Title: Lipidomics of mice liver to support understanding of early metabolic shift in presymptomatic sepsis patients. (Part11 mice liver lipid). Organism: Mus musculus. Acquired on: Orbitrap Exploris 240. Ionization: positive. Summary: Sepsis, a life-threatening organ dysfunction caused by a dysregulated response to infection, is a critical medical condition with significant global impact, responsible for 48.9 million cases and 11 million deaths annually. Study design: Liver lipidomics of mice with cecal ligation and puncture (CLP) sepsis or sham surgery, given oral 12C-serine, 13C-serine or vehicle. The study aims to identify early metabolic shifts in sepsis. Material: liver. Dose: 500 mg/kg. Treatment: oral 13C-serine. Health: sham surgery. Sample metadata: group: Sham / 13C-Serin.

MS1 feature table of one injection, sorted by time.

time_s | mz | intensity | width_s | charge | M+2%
799 | 803.471 | 6.5e5 | 5 | - | -
799 | 784.021 | 6.5e5 | 7 | - | -
799 | 793.695 | 6.5e5 | 5 | - | -
799 | 754.778 | 6.5e5 | 5 | - | -
799 | 776.076 | 6.0e5 | 7 | - | -
799 | 777.687 | 5.6e5 | 5 | - | -
799 | 813.975 | 5.6e5 | 5 | - | -
799 | 828.734 | 5.5e5 | 8 | - | -
799 | 837.741 | 5.4e5 | 6 | - | -
799 | 950.702 | 5.4e5 | 6 | - | -
799 | 793.585 | 5.3e5 | 11 | 2 | -
799 | 783.910 | 5.1e5 | 8 | - | -
799 | 795.471 | 5.0e5 | 5 | - | -
799 | 776.243 | 4.6e5 | 7 | - | -
799 | 1111.321 | 4.4e5 | 9 | - | -
799 | 865.137 | 4.3e5 | 5 | - | -
799 | 751.447 | 4.2e5 | 5 | - | -
799 | 764.454 | 4.2e5 | 8 | - | -
799 | 844.998 | 4.0e5 | 5 | - | -
799 | 801.215 | 3.8e5 | 9 | - | -
799 | 801.093 | 3.3e5 | 7 | - | -
799 | 725.539 | 3.3e5 | 7 | - | -
799 | 841.244 | 3.1e5 | 6 | - | -
799 | 809.929 | 2.9e5 | 5 | - | -
799 | 951.110 | 2.9e5 | 7 | - | -
799 | 857.504 | 2.5e5 | 5 | - | -
799 | 966.217 | 2.4e5 | 5 | - | -
800 | 668.531 | 1.1e6 | 8 | - | -
800 | 683.501 | 1.1e6 | 9 | - | -
800 | 780.574 | 6.8e5 | 8 | 3 | -
800 | 805.095 | 6.7e5 | 12 | - | -
800 | 813.153 | 6.1e5 | 3 | - | -
800 | 821.355 | 6.0e5 | 3 | - | -
800 | 806.710 | 6.0e5 | 5 | - | -
800 | 835.866 | 5.5e5 | 7 | - | -
800 | 796.920 | 5.4e5 | 5 | - | -
800 | 795.255 | 5.3e5 | 5 | 3 | -
800 | 779.130 | 5.2e5 | 8 | - | -
800 | 793.962 | 5.2e5 | 5 | - | -
800 | 848.654 | 5.0e5 | 5 | - | -
800 | 805.035 | 4.6e5 | 5 | - | -
800 | 791.918 | 4.6e5 | 5 | - | -
800 | 962.317 | 4.5e5 | 5 | - | -
800 | 877.645 | 4.4e5 | 5 | - | -
800 | 704.619 | 4.4e5 | 8 | - | -
800 | 717.538 | 4.2e5 | 8 | - | -
800 | 754.670 | 3.9e5 | 8 | - | -
800 | 815.723 | 3.9e5 | 4 | - | -
800 | 770.789 | 3.6e5 | 6 | - | -
800 | 767.676 | 3.6e5 | 8 | - | -
800 | 1198.385 | 3.4e5 | 5 | - | -
800 | 868.762 | 3.3e5 | 5 | - | -
800 | 782.467 | 3.2e5 | 7 | - | -
800 | 790.249 | 3.2e5 | 5 | - | -
800 | 809.819 | 3.1e5 | 7 | - | -
800 | 825.939 | 2.8e5 | 5 | - | -
800 | 610.540 | 1.3e6 | 4 | 1 | -
800 | 774.018 | 8.1e5 | 3 | - | -
800 | 690.604 | 7.3e5 | 3 | - | -
800 | 974.125 | 6.5e5 | 5 | - | -
800 | 714.603 | 6.2e5 | 3 | - | -
800 | 605.585 | 6.0e5 | 3 | - | -
800 | 809.595 | 5.9e5 | 10 | - | -
800 | 785.460 | 5.7e5 | 10 | - | -
800 | 790.469 | 5.7e5 | 8 | - | -
800 | 819.486 | 5.5e5 | 8 | - | -
800 | 962.515 | 5.2e5 | 6 | - | -
800 | 812.932 | 4.9e5 | 3 | - | -
800 | 796.808 | 4.8e5 | 5 | - | -
800 | 795.031 | 4.4e5 | 5 | 3 | -
800 | 1212.896 | 4.4e5 | 3 | - | -
800 | 762.783 | 4.2e5 | 5 | - | -
800 | 780.466 | 4.1e5 | 5 | - | -
800 | 830.362 | 4.0e5 | 5 | - | -
800 | 828.486 | 4.0e5 | 5 | - | -
800 | 610.625 | 3.9e5 | 6 | - | -
800 | 808.150 | 3.8e5 | 5 | - | -
800 | 962.714 | 3.8e5 | 7 | - | -
800 | 855.878 | 3.4e5 | 5 | - | -
800 | 841.121 | 2.7e5 | 5 | - | -
800 | 869.140 | 2.4e5 | 6 | - | -
801 | 686.572 | 1.5e6 | 4 | 1 | -
801 | 691.528 | 1.5e6 | 4 | 1 | -
801 | 565.567 | 1.1e6 | 7 | 1 | -
801 | 707.500 | 8.9e5 | 4 | - | -
801 | 788.578 | 7.7e5 | 10 | - | -
801 | 775.573 | 7.5e5 | 7 | - | -
801 | 804.928 | 6.3e5 | 5 | - | -
801 | 814.597 | 5.9e5 | 10 | - | -
801 | 835.617 | 5.7e5 | 6 | - | -
801 | 777.460 | 5.3e5 | 8 | - | -
801 | 758.004 | 5.3e5 | 7 | - | -
801 | 778.578 | 4.9e5 | 6 | 3 | -
801 | 746.554 | 4.8e5 | 6 | - | -
801 | 799.466 | 4.8e5 | 5 | - | -
801 | 787.246 | 4.6e5 | 5 | - | -
801 | 788.690 | 4.4e5 | 3 | - | -
801 | 850.500 | 4.2e5 | 8 | - | -
801 | 883.149 | 4.1e5 | 7 | - | -
801 | 791.694 | 4.0e5 | 5 | - | -
